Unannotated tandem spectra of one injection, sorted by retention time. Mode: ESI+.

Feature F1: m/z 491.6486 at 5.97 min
  peak 105.0315 / 43
  peak 106.0349 / 4
  peak 149.0571 / 66
  peak 150.0605 / 7
  peak 178.9985 / 5
  peak 197.0089 / 8
  peak 215.0192 / 11
  peak 267.0495 / 7
  peak 273.0737 / 2
  peak 285.0602 / 9
  peak 334.0916 / 100
  peak 335.0942 / 13
  peak 345.0590 / 4
  peak 371.0749 / 14
  peak 372.0784 / 3
  peak 389.0847 / 9
  peak 475.0996 / 34
  peak 476.1028 / 10

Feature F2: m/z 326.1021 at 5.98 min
  peak 77.0370 / 4
  peak 95.0476 / 5
  peak 105.0314 / 89
  peak 106.0349 / 7
  peak 149.0569 / 100
  peak 150.0606 / 12
  peak 181.0326 / 8
  peak 199.0421 / 15
  peak 200.0440 / 3
  peak 201.0395 / 3
  peak 207.0471 / 3
  peak 225.0573 / 11
  peak 269.0817 / 2
  peak 303.0676 / 5

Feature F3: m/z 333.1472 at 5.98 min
  peak 105.0316 / 35
  peak 106.0351 / 3
  peak 149.0572 / 100
  peak 150.0606 / 12
  peak 178.9986 / 3
  peak 197.0088 / 6
  peak 215.0193 / 8

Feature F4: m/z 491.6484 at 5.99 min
  peak 105.0315 / 42
  peak 106.0348 / 4
  peak 149.0570 / 67
  peak 150.0604 / 7
  peak 178.9986 / 5
  peak 197.0090 / 8
  peak 215.0191 / 11
  peak 267.0496 / 7
  peak 273.0733 / 3
  peak 285.0600 / 9
  peak 334.0914 / 100
  peak 335.0943 / 13
  peak 345.0593 / 4
  peak 371.0746 / 15
  peak 372.0775 / 3
  peak 389.0846 / 10
  peak 475.0995 / 35
  peak 476.1028 / 10

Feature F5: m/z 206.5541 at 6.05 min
  peak 56.9646 / 2
  peak 77.0379 / 18
  peak 84.9560 / 3
  peak 95.0469 / 17
  peak 95.0855 / 3
  peak 105.0321 / 100
  peak 106.0376 / 5
  peak 116.9995 / 5
  peak 160.9885 / 24
  peak 178.9989 / 43
  peak 180.0041 / 4
  peak 184.0007 / 4
  peak 189.0411 / 3
  peak 197.0095 / 78
  peak 198.0114 / 6
  peak 199.0403 / 3
  peak 199.0593 / 3
  peak 202.0144 / 3

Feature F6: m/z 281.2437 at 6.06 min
  peak 81.0683 / 70
  peak 83.0850 / 30
  peak 93.0681 / 22
  peak 95.0830 / 100
  peak 105.0320 / 33
  peak 105.0677 / 27
  peak 107.0838 / 40
  peak 109.0984 / 44
  peak 119.0835 / 38
  peak 121.0987 / 38
  peak 123.1157 / 30
  peak 133.0995 / 45
  peak 135.1158 / 30
  peak 147.1140 / 31
  peak 154.9388 / 27
  peak 178.9980 / 20
  peak 197.0079 / 33
  peak 215.0193 / 54

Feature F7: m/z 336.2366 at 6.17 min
  peak 81.0699 / 30
  peak 95.0849 / 43
  peak 105.0317 / 82
  peak 107.0840 / 25
  peak 121.0988 / 26
  peak 123.1145 / 27
  peak 147.1158 / 27
  peak 149.0575 / 61
  peak 178.9981 / 26
  peak 197.0087 / 49
  peak 215.0182 / 65
  peak 217.0714 / 33
  peak 229.0720 / 56
  peak 231.0846 / 25
  peak 243.0841 / 23
  peak 247.0810 / 96
  peak 261.0971 / 100
  peak 285.0593 / 26

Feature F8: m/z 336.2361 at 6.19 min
  peak 81.0681 / 26
  peak 95.0829 / 33
  peak 105.0318 / 42
  peak 109.0996 / 24
  peak 123.1152 / 18
  peak 133.0981 / 24
  peak 149.0556 / 30
  peak 173.0450 / 20
  peak 197.0080 / 25
  peak 215.0176 / 34
  peak 217.0714 / 38
  peak 229.0712 / 27
  peak 231.0868 / 31
  peak 243.0863 / 40
  peak 247.0815 / 94
  peak 261.0969 / 100
  peak 319.1883 / 18
  peak 325.1998 / 31

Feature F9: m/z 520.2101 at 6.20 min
  peak 105.0310 / 14
  peak 149.0570 / 100
  peak 150.0614 / 10
  peak 157.0807 / 6
  peak 163.0725 / 17
  peak 184.0705 / 16
  peak 193.0834 / 10
  peak 261.1051 / 12
  peak 275.1215 / 7
  peak 278.1417 / 9
  peak 305.0937 / 11
  peak 333.1964 / 6
  peak 359.1665 / 10
  peak 359.6652 / 9
  peak 373.2193 / 10
  peak 517.3429 / 32
  peak 518.3100 / 13
  peak 518.3445 / 17

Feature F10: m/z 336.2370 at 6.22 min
  peak 81.0684 / 44
  peak 95.0845 / 33
  peak 105.0316 / 64
  peak 109.0992 / 25
  peak 133.0986 / 27
  peak 147.1157 / 23
  peak 149.0569 / 33
  peak 197.0098 / 37
  peak 215.0202 / 44
  peak 215.0564 / 22
  peak 217.0715 / 28
  peak 229.0710 / 48
  peak 231.0891 / 25
  peak 233.0655 / 55
  peak 247.0824 / 100
  peak 261.0962 / 41
  peak 319.1916 / 22
  peak 325.2014 / 24

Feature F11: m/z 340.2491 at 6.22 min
  peak 105.0317 / 58
  peak 121.1008 / 8
  peak 145.0985 / 10
  peak 149.0937 / 9
  peak 160.9863 / 14
  peak 163.0728 / 48
  peak 177.0583 / 8
  peak 178.9968 / 8
  peak 181.0634 / 19
  peak 215.0229 / 12
  peak 247.0770 / 10
  peak 313.1672 / 9
  peak 317.1265 / 18
  peak 337.1049 / 10
  peak 337.2285 / 17
  peak 338.1023 / 84
  peak 338.2337 / 100
  peak 340.2492 / 46

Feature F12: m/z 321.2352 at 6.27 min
  peak 91.0554 / 4
  peak 109.0993 / 7
  peak 119.0853 / 5
  peak 121.0981 / 5
  peak 123.1170 / 4
  peak 125.0965 / 5
  peak 133.0995 / 8
  peak 151.1100 / 4
  peak 163.0532 / 5
  peak 197.0110 / 8
  peak 215.0215 / 15
  peak 215.0537 / 5
  peak 233.0647 / 8
  peak 247.0828 / 7
  peak 319.1465 / 4
  peak 319.2176 / 10
  peak 321.2359 / 100

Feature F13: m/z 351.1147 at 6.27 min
  peak 107.0843 / 4
  peak 119.0821 / 3
  peak 145.0972 / 4
  peak 149.0587 / 5
  peak 211.0647 / 4
  peak 215.0544 / 12
  peak 221.0741 / 4
  peak 229.0682 / 10
  peak 231.0501 / 8
  peak 231.0872 / 4
  peak 233.0667 / 24
  peak 247.0826 / 21
  peak 249.0552 / 4
  peak 311.1873 / 10
  peak 329.1935 / 13
  peak 349.1907 / 4
  peak 349.2265 / 6
  peak 351.1150 / 100

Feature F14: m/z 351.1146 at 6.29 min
  peak 105.0336 / 3
  peak 109.0989 / 3
  peak 145.0975 / 3
  peak 149.0550 / 2
  peak 165.0856 / 6
  peak 215.0566 / 2
  peak 229.0694 / 4
  peak 233.0675 / 3
  peak 245.0687 / 2
  peak 247.0809 / 8
  peak 259.0789 / 2
  peak 276.9985 / 2
  peak 311.1832 / 7
  peak 329.1947 / 5
  peak 335.1825 / 2
  peak 349.1866 / 3
  peak 349.2295 / 5
  peak 351.1142 / 100

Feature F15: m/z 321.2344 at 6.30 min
  peak 119.0466 / 4
  peak 131.0428 / 3
  peak 160.9911 / 4
  peak 178.9999 / 5
  peak 197.0082 / 6
  peak 215.0180 / 12
  peak 319.1549 / 3
  peak 319.2144 / 3
  peak 321.2355 / 100

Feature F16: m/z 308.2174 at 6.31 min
  peak 79.0502 / 5
  peak 81.0690 / 5
  peak 107.0834 / 7
  peak 125.0927 / 7
  peak 152.1030 / 5
  peak 163.0724 / 7
  peak 164.1037 / 100
  peak 165.1089 / 7
  peak 166.1178 / 6
  peak 176.1414 / 5
  peak 192.1345 / 82
  peak 193.1388 / 11
  peak 207.1343 / 6
  peak 262.2106 / 14
  peak 270.1841 / 6
  peak 288.1871 / 14
  peak 290.2076 / 15
  peak 293.2066 / 12

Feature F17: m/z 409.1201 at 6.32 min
  peak 95.0844 / 6
  peak 105.0308 / 5
  peak 109.0976 / 6
  peak 119.0474 / 5
  peak 263.0717 / 6
  peak 351.1212 / 6
  peak 369.1438 / 8
  peak 371.1667 / 6
  peak 371.2111 / 7
  peak 387.1500 / 15
  peak 405.1553 / 32
  peak 406.1562 / 8
  peak 407.1424 / 28
  peak 407.2060 / 6
  peak 407.2362 / 8
  peak 407.2665 / 8
  peak 407.3545 / 14
  peak 409.1192 / 100

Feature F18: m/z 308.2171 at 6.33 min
  peak 79.0543 / 6
  peak 81.0681 / 7
  peak 93.0670 / 8
  peak 95.0827 / 7
  peak 111.0430 / 7
  peak 123.0426 / 15
  peak 133.0973 / 8
  peak 147.1158 / 7
  peak 164.1037 / 42
  peak 165.1055 / 11
  peak 178.1190 / 8
  peak 179.1055 / 7
  peak 192.1351 / 8
  peak 193.1190 / 100
  peak 194.1226 / 17
  peak 270.1803 / 6
  peak 288.1898 / 9
  peak 290.2070 / 12

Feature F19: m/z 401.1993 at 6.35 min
  peak 105.0310 / 3
  peak 133.0983 / 3
  peak 149.0542 / 4
  peak 197.0065 / 3
  peak 215.0193 / 6
  peak 271.0642 / 7
  peak 289.0757 / 9
  peak 311.1828 / 7
  peak 312.1884 / 5
  peak 329.1947 / 7
  peak 330.1984 / 4
  peak 345.1376 / 32
  peak 346.1422 / 6
  peak 353.1965 / 2
  peak 371.2025 / 6
  peak 399.2025 / 3
  peak 399.3011 / 11
  peak 401.1999 / 100

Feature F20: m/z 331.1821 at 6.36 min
  peak 91.0527 / 4
  peak 95.0455 / 3
  peak 95.0836 / 3
  peak 105.0309 / 36
  peak 106.0350 / 3
  peak 109.0620 / 3
  peak 119.0470 / 40
  peak 120.0514 / 3
  peak 135.0420 / 3
  peak 149.0567 / 100
  peak 150.0606 / 12
  peak 163.0723 / 62
  peak 164.0751 / 5
  peak 311.1853 / 5
  peak 329.1943 / 3
  peak 331.1818 / 7

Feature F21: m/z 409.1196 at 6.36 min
  peak 97.0976 / 4
  peak 109.0992 / 4
  peak 147.0762 / 4
  peak 149.0555 / 4
  peak 151.0737 / 4
  peak 163.0707 / 4
  peak 165.0901 / 4
  peak 215.0197 / 3
  peak 273.1289 / 3
  peak 274.1742 / 5
  peak 369.1349 / 5
  peak 387.1458 / 5
  peak 405.1552 / 19
  peak 406.1631 / 5
  peak 407.1415 / 7
  peak 407.2369 / 8
  peak 407.2774 / 6
  peak 409.1196 / 100

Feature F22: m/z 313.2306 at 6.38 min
  peak 93.0670 / 3
  peak 95.0835 / 7
  peak 105.0316 / 41
  peak 105.0661 / 2
  peak 107.0826 / 3
  peak 109.0989 / 2
  peak 149.0568 / 100
  peak 150.0607 / 5
  peak 215.0194 / 3
  peak 271.1600 / 2
  peak 293.1744 / 3
  peak 311.1848 / 17

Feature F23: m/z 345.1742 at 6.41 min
  peak 95.0862 / 1
  peak 105.0312 / 18
  peak 106.0360 / 2
  peak 116.9816 / 2
  peak 158.9785 / 2
  peak 163.0722 / 12
  peak 164.0755 / 1
  peak 209.0627 / 1
  peak 215.0405 / 5
  peak 233.0499 / 14
  peak 265.0737 / 1
  peak 289.1119 / 45
  peak 290.1144 / 4
  peak 335.1863 / 1
  peak 343.2190 / 6
  peak 345.1745 / 100

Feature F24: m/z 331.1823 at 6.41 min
  peak 105.0318 / 32
  peak 105.0680 / 3
  peak 106.0359 / 4
  peak 109.0960 / 2
  peak 121.0982 / 2
  peak 149.0564 / 100
  peak 149.1282 / 2
  peak 150.0594 / 13
  peak 163.0714 / 3
  peak 179.0007 / 2
  peak 217.1157 / 2
  peak 229.0676 / 3
  peak 273.0994 / 2
  peak 293.1703 / 4
  peak 311.1851 / 22
  peak 312.1892 / 3
  peak 329.1938 / 20
  peak 331.1837 / 19

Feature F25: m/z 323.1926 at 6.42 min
  peak 109.0024 / 9
  peak 136.9969 / 100
  peak 155.0071 / 12
  peak 211.0680 / 4

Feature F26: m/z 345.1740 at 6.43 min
  peak 79.0536 / 2
  peak 95.0811 / 2
  peak 98.9732 / 1
  peak 105.0305 / 17
  peak 135.1140 / 2
  peak 145.0984 / 1
  peak 158.9786 / 2
  peak 163.0725 / 11
  peak 197.0103 / 2
  peak 215.0407 / 8
  peak 224.0809 / 1
  peak 233.0509 / 15
  peak 289.1129 / 44
  peak 290.1164 / 4
  peak 311.1851 / 2
  peak 329.1961 / 2
  peak 343.2185 / 12
  peak 345.1743 / 100

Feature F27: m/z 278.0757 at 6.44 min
  peak 81.0686 / 16
  peak 95.0824 / 13
  peak 105.0311 / 100
  peak 113.0572 / 12
  peak 145.0145 / 19
  peak 149.0572 / 24
  peak 151.1081 / 12
  peak 160.9893 / 15
  peak 163.0248 / 28
  peak 167.0838 / 12
  peak 178.9979 / 42
  peak 181.0356 / 13
  peak 197.0083 / 64
  peak 215.0190 / 97
  peak 216.0225 / 11
  peak 233.0294 / 15
  peak 255.1220 / 14
  peak 273.1336 / 24

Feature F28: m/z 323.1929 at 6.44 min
  peak 109.0029 / 11
  peak 136.9970 / 100
  peak 138.0014 / 3
  peak 155.0073 / 14
  peak 211.0685 / 4

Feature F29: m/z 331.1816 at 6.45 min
  peak 95.0850 / 3
  peak 105.0316 / 26
  peak 106.0351 / 2
  peak 109.0986 / 2
  peak 119.0818 / 2
  peak 133.0969 / 2
  peak 149.0566 / 100
  peak 150.0591 / 9
  peak 197.0078 / 2
  peak 215.0204 / 3
  peak 217.0720 / 3
  peak 289.1458 / 3
  peak 293.1732 / 8
  peak 311.1848 / 21
  peak 312.1849 / 4
  peak 315.1780 / 2
  peak 329.1957 / 16
  peak 331.1824 / 16

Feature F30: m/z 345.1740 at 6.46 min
  peak 95.0841 / 1
  peak 105.0314 / 18
  peak 106.0329 / 1
  peak 107.0822 / 1
  peak 123.1121 / 2
  peak 155.0678 / 1
  peak 158.9814 / 2
  peak 163.0716 / 12
  peak 164.0712 / 1
  peak 195.0717 / 1
  peak 215.0399 / 9
  peak 233.0517 / 15
  peak 235.0291 / 5
  peak 289.1117 / 49
  peak 290.1174 / 3
  peak 291.0936 / 7
  peak 343.2164 / 7
  peak 345.1743 / 100

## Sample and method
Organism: Homo sapiens
Acquired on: impact
Study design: Fecal metabolomics of children and adolescents with type 1 diabetes compared with healthy controls. Stool extracts were analysed by untargeted LC-MS/MS, with solvent, resuspension and no-injection blanks and standard mixes as controls.
Material: feces
Clinical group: healthy
Method: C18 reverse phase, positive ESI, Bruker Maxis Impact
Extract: methanol-water (1:1)
Data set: SEED Grants - - Fecal
Tags: GNPS, SEED Grants, Metabolomics, Fecal
Accession: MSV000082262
